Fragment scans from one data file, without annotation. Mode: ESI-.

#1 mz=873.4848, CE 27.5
#m/z 相対強度
71.0125 99
73.0282 19
85.0283 30
89.0231 100
96.9589 14
101.0232 75
113.0233 35
119.0339 32
161.0446 24
179.0553 73
191.0556 29
221.0659 19
795.4526 14
813.4644 89

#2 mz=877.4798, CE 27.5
#m/z 相対強度
69.0332 6
71.0125 16
85.0282 5
89.0231 11
97.0283 3
101.0231 11
113.0233 5
161.0961 4
179.1068 6
197.1175 41
241.1081 4
255.2325 56
397.1346 5
877.4795 100

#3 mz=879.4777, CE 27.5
#m/z 相対強度
69.8785 8
71.0124 10
79.9560 54
80.9639 100
94.9796 21
134.9746 9
148.9905 11
152.9850 8
164.9855 12
225.0070 29
709.3834 70
710.3832 7
781.4032 7
879.4780 40

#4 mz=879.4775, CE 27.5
#m/z 相対強度
71.0125 10
78.9845 8
79.9560 52
80.9639 100
94.9795 21
134.9748 7
148.9905 8
152.9853 6
164.9854 12
225.0067 23
709.3834 58
710.3848 8
765.4095 7
879.4775 26

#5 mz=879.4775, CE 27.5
#m/z 相対強度
71.0125 12
78.9845 9
79.9560 57
80.9639 100
94.9796 19
134.9748 8
148.9902 8
152.9853 7
164.9853 14
225.0069 24
709.3831 69
710.3900 10
765.4089 7
879.4767 33

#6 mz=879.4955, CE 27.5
#m/z 相対強度
71.0125 25
89.0231 11
99.0074 13
101.0231 10
163.1120 7
181.1225 12
199.1333 9
207.1020 25
225.1126 38
243.1232 9
255.2325 54
397.1339 10
861.4845 11
879.4951 100

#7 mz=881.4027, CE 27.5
#m/z 相対強度
69.0333 9
71.0125 26
83.0490 10
85.0282 9
89.0232 17
93.0334 8
101.0232 16
179.1067 10
191.0553 27
197.1176 76
209.1176 84
849.3754 100
850.3809 10
881.4016 45

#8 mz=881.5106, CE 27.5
#m/z 相対強度
71.0125 32
87.0074 9
89.0231 27
101.0232 20
113.0233 10
125.0234 9
201.1125 88
209.1176 100
227.1283 13
255.2326 83
379.1245 12
397.1348 64
415.1455 17
881.4982 11

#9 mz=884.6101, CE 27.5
#m/z 相対強度
71.0125 27
85.0282 6
89.0231 28
96.9588 6
101.0231 14
113.0231 9
119.0339 12
126.0914 4
179.0552 7
225.2213 7
410.3274 14
428.3370 5
590.3906 100
591.3934 13

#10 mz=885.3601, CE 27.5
#m/z 相対強度
69.0332 29
71.0125 44
89.0231 52
95.0489 32
101.0232 42
119.0337 22
121.0284 100
123.0440 22
139.0029 19
179.0555 41
209.1174 44
223.0606 35
371.0979 37
403.1242 47

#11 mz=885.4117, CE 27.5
#m/z 相対強度
67.0176 12
71.0126 5
87.0075 19
93.0333 100
111.0440 14
134.0363 14
135.0442 5
173.0446 44
178.0264 4
191.0553 17
209.1179 5
449.1448 30
467.1556 100
468.1595 9

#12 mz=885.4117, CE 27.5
#m/z 相対強度
67.0176 12
71.0126 5
87.0075 19
93.0333 100
111.0440 14
134.0363 14
135.0442 5
173.0446 44
178.0264 4
191.0553 17
209.1179 5
449.1448 30
467.1556 100
468.1595 9

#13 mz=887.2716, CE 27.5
#m/z 相対強度
71.0126 8
85.0281 4
89.0232 5
101.0232 5
134.0601 17
174.0188 21
191.0554 48
293.0928 5
321.0877 23
353.0862 4
501.1512 100
502.1537 8
533.1776 47
534.1813 5

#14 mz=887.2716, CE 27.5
#m/z 相対強度
71.0126 8
85.0281 4
89.0232 5
101.0232 5
134.0601 17
174.0188 21
191.0554 48
293.0928 5
321.0877 23
353.0862 4
501.1512 100
502.1537 8
533.1776 47
534.1813 5

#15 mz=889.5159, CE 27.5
#m/z 相対強度
71.0125 17
85.0282 4
87.0074 5
89.0231 15
101.0232 13
113.0233 6
125.0232 5
209.1175 100
227.1283 11
235.0818 5
281.2484 62
379.1239 7
397.1347 41
415.1449 9

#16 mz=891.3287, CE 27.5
#m/z 相対強度
68.9968 44
69.0332 15
71.0125 18
89.0231 15
95.0126 39
97.0283 14
101.0231 69
123.0440 9
155.0339 100
191.0552 20
465.1907 8
497.1814 67
729.2759 88
730.2792 14

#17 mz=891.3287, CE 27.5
#m/z 相対強度
68.9969 49
69.0332 16
71.0125 16
89.0232 10
95.0126 41
97.0282 15
101.0232 69
123.0441 13
155.0340 100
191.0552 13
465.1920 10
497.1816 53
729.2759 81
891.3312 9

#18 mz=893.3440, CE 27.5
#m/z 相対強度
68.9969 38
69.0333 12
71.0125 17
89.0232 16
95.0126 39
96.9588 14
97.0283 13
101.0232 59
123.0440 15
155.0340 100
191.0555 13
467.2086 17
499.1975 50
731.2918 45

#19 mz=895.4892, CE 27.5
#m/z 相対強度
71.0125 23
89.0231 17
101.0233 15
113.0234 11
169.1225 54
171.1014 14
209.1175 11
255.2327 100
379.1244 25
397.1342 43
549.2523 7
653.3747 9
849.4919 10
895.4882 11

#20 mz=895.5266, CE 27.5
#m/z 相対強度
71.0125 14
83.0489 4
87.0075 4
89.0232 12
101.0232 11
113.0231 5
209.1176 100
210.1209 5
227.1282 12
235.0819 4
255.2326 52
379.1239 9
397.1348 44
415.1469 7

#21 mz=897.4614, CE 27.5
#m/z 相対強度
71.0125 17
80.9638 12
89.0230 13
99.0078 12
207.1021 25
225.1129 45
243.1221 15
255.2328 56
397.1359 13
571.3518 9
605.2432 18
861.4849 100
862.4862 17
897.4625 85

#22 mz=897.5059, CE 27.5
#m/z 相対強度
71.0125 100
89.0232 22
101.0232 20
113.0233 9
171.1017 50
199.0966 14
201.1127 16
207.1020 20
225.1127 15
255.2326 81
397.1349 44
415.1462 9
861.4833 10
897.5040 16

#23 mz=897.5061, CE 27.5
#m/z 相対強度
71.0125 100
89.0231 22
101.0231 18
113.0231 11
171.1017 48
199.0966 12
201.1125 18
207.1018 21
225.1127 16
255.2325 74
397.1346 41
415.1456 9
861.4836 9
897.5078 15

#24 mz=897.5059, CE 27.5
#m/z 相対強度
71.0125 20
89.0232 11
99.0073 5
101.0233 11
181.1230 6
199.1326 5
201.1124 46
207.1017 9
225.1126 16
255.2325 53
397.1333 9
861.4822 8
879.4875 6
897.5054 100

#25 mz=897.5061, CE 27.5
#m/z 相対強度
71.0125 100
89.0231 15
101.0231 16
113.0233 8
171.1017 53
199.0965 9
201.1125 10
207.1019 14
225.1129 10
255.2325 69
397.1345 41
415.1454 9
861.4858 8
897.5059 9

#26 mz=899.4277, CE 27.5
#m/z 相対強度
67.0176 15
71.0126 5
87.0074 19
93.0333 100
111.0439 13
134.0363 8
135.0442 8
173.0446 44
178.0259 5
191.0552 27
449.1447 75
450.1485 7
481.1710 72
482.1730 6

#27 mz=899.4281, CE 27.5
#m/z 相対強度
67.0176 13
71.0125 9
85.0282 8
87.0074 19
93.0333 100
111.0440 15
134.0362 9
135.0440 14
173.0446 48
191.0553 58
275.0927 6
449.1447 63
450.1491 7
481.1711 60

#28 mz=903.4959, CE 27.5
#m/z 相対強度
69.0332 4
71.0125 16
85.0283 4
87.0076 3
89.0232 8
101.0233 10
113.0231 5
119.0337 3
179.1069 6
197.1175 38
209.1173 3
281.2486 51
397.1351 4
903.4951 100

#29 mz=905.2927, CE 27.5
#m/z 相対強度
67.0175 13
68.9968 29
69.0332 15
71.0125 16
89.0232 10
93.0333 17
95.0125 41
101.0231 45
123.0440 27
127.0390 23
155.0340 100
543.1714 55
673.1970 23
905.2920 45

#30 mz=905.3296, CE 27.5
#m/z 相対強度
68.9968 15
71.0125 8
93.0334 25
95.0126 22
101.0232 21
123.0442 16
127.0390 13
137.0235 13
155.0340 60
191.0554 11
279.0504 9
543.1717 100
544.1749 13
673.1981 12

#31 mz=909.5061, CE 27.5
#m/z 相対強度
71.0125 24
85.0281 7
87.0075 9
89.0231 20
101.0231 21
113.0234 10
169.1228 20
197.1173 51
209.1178 12
255.2326 100
397.1328 15
877.4807 71
878.4883 7
909.5051 80

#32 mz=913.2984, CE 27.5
#m/z 相対強度
68.9969 10
93.0333 42
95.0126 44
101.0232 12
123.0440 12
135.0441 19
137.0234 18
155.0340 100
163.0390 10
191.0553 15
235.0604 11
279.0512 13
681.2029 10
913.2960 53

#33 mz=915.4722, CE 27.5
#m/z 相対強度
71.0125 26
89.0233 16
101.0232 16
199.0966 30
207.1016 32
225.1125 33
255.2324 68
397.1348 57
415.1462 12
653.3711 16
835.4698 100
836.4694 13
861.4838 60
915.4677 21

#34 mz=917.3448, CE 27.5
#m/z 相対強度
85.0281 7
87.0075 10
93.0333 38
124.0154 8
134.0363 15
135.0441 100
151.0391 15
173.0446 15
179.0341 25
191.0553 60
307.0820 11
308.0896 26
352.0797 60
449.1449 49

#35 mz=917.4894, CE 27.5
#m/z 相対強度
70.0710 13
71.0125 25
80.9638 29
89.0232 13
201.1124 82
209.1176 77
227.1284 20
255.2326 67
379.1245 26
397.1345 100
415.1431 15
653.3748 30
837.4861 13
917.4802 48

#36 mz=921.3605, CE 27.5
#m/z 相対強度
69.0333 25
71.0125 23
89.0232 24
93.0334 6
97.0283 37
101.0232 10
113.0232 9
119.0341 9
123.0442 7
149.0596 13
167.0704 6
179.0554 11
193.0498 25
373.1137 100

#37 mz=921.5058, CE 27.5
#m/z 相対強度
71.0125 19
97.0282 11
99.0075 26
101.0231 13
163.1117 12
181.1224 19
207.1020 62
225.1127 84
243.1234 31
255.2325 78
397.1338 14
605.2457 20
861.4847 100
862.4868 11

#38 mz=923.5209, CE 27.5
#m/z 相対強度
71.0125 17
83.0489 5
89.0231 12
101.0232 14
113.0232 7
125.0231 5
209.1176 100
227.1283 8
235.0822 5
255.2325 57
379.1245 12
397.1349 40
415.1458 6
653.3779 5

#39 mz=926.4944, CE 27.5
#m/z 相対強度
71.0126 39
129.9885 29
209.1175 100
255.2329 29
256.2375 28
264.3232 26
379.8068 27
397.1342 29
451.6520 29
454.7322 28

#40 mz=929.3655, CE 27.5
#m/z 相対強度
67.0175 3
68.9969 3
71.0125 3
93.0333 38
95.0127 11
101.0232 6
123.0442 6
127.0388 7
137.0233 17
155.0340 40
191.0558 5
311.0768 8
543.1714 100
544.1768 10

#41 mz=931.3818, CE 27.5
#m/z 相対強度
67.0176 7
85.0282 7
87.0075 10
93.0333 52
111.0440 8
134.0363 16
137.0234 6
173.0446 43
191.0553 84
293.1028 8
437.1454 7
449.1461 8
467.1556 100
468.1596 7

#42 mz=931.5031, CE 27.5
#m/z 相対強度
71.0125 11
85.0283 7
89.0231 9
101.0232 12
209.1173 100
227.1291 22
255.2329 46
379.1239 24
397.1350 56
415.1451 11
589.2495 8
635.3650 13
653.3802 16
931.5052 38

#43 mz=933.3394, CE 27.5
#m/z 相対強度
85.0282 12
87.0074 4
93.0333 8
127.0391 4
158.0726 4
173.0446 4
186.0679 5
187.0757 3
191.0553 100
215.0708 33
227.0347 3
256.0739 20
545.2024 4
933.3366 5

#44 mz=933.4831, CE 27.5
#m/z 相対強度
71.0125 68
89.0232 25
101.0232 26
171.1018 40
199.0968 24
201.1124 44
207.1021 22
225.1126 31
255.2326 100
397.1346 75
415.1459 17
835.4675 19
861.4839 28
897.5048 36

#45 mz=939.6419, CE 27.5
#m/z 相対強度
71.0122 2
85.0282 2
87.0074 2
93.0334 7
96.9587 4
120.9952 4
135.0439 2
173.0446 3
191.0554 15
211.0754 2
225.1117 2
449.1428 2
903.6708 3
939.6417 100

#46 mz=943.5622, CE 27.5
#m/z 相対強度
71.0125 21
87.0075 5
89.0231 16
101.0232 17
113.0231 9
125.0233 8
165.1276 11
235.0818 10
247.2062 6
253.2169 63
291.1964 43
397.1347 100
415.1454 31
651.3601 6

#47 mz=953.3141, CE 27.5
#m/z 相対強度
71.0125 87
73.0282 37
85.0282 30
89.0231 62
95.0490 34
101.0232 100
113.0232 54
121.0284 100
143.0340 31
161.0446 92
179.0555 56
223.0607 31
371.0981 41
403.1241 41

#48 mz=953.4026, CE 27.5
#m/z 相対強度
67.0176 14
71.0125 20
87.0075 19
93.0333 100
101.0232 18
111.0440 12
135.0441 15
155.0340 18
173.0447 59
191.0553 36
399.2387 37
417.2489 24
449.1450 97
459.2593 20

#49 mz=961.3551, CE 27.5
#m/z 相対強度
85.0282 14
93.0333 23
109.0284 7
133.0284 14
134.0362 8
135.0441 85
151.0390 8
173.0447 15
179.0341 17
191.0553 100
351.0719 7
769.2914 49
770.2946 6
961.3541 37

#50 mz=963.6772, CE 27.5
#m/z 相対強度
255.2332 2
471.3475 100
472.3509 9

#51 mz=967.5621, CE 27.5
#m/z 相対強度
71.0125 25
85.0282 6
87.0075 5
89.0231 21
101.0232 21
113.0232 10
119.0338 6
125.0233 9
165.1276 11
235.0816 11
277.2170 64
291.1965 35
397.1346 100
415.1453 36

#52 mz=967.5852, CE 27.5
#m/z 相対強度
97.0283 6
279.0912 19
291.1960 8
295.0857 6
347.1537 100
348.1569 8
477.2168 6
501.2166 7
570.2886 11
588.2975 70
639.3574 54
640.3616 7
657.3683 66
658.3723 7

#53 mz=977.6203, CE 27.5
#m/z 相対強度
111.0804 8
125.0961 14
127.1117 5
137.0961 5
151.1118 2
165.0915 2
171.1017 8
195.1014 3
201.1125 37
213.1125 27
289.1809 9
307.1913 20
325.2017 100
326.2053 4

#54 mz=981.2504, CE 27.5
#m/z 相対強度
151.0027 5
178.9974 2
191.0560 2
243.0297 6
255.0294 20
271.0246 44
272.0297 3
300.0273 82
301.0336 8
595.1301 100
596.1343 6

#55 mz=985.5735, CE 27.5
#m/z 相対強度
71.0125 5
89.0231 4
101.0232 4
125.0962 2
235.0819 2
247.2064 3
277.2171 11
291.1965 10
309.2069 100
310.2104 5
397.1349 21
415.1455 7

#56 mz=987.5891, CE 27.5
#m/z 相対強度
71.0125 22
83.0489 10
89.0231 20
101.0232 17
125.0232 9
137.0961 16
155.1066 16
171.1017 18
235.0816 11
279.2326 63
291.1964 27
309.2068 85
397.1347 100
415.1450 33

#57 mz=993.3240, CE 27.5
#m/z 相対強度
85.0282 8
87.0073 2
93.0333 8
127.0389 2
155.0340 3
173.0448 4
187.0757 9
191.0552 100
192.0586 3
215.0707 2
257.0816 13
449.1447 8
543.1716 10

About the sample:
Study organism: Hydrangea macrophylla
Instrument: Q Exactive
Study: Reference metabolome of Hydrangea macrophylla, several tissues, redundant spectra removed
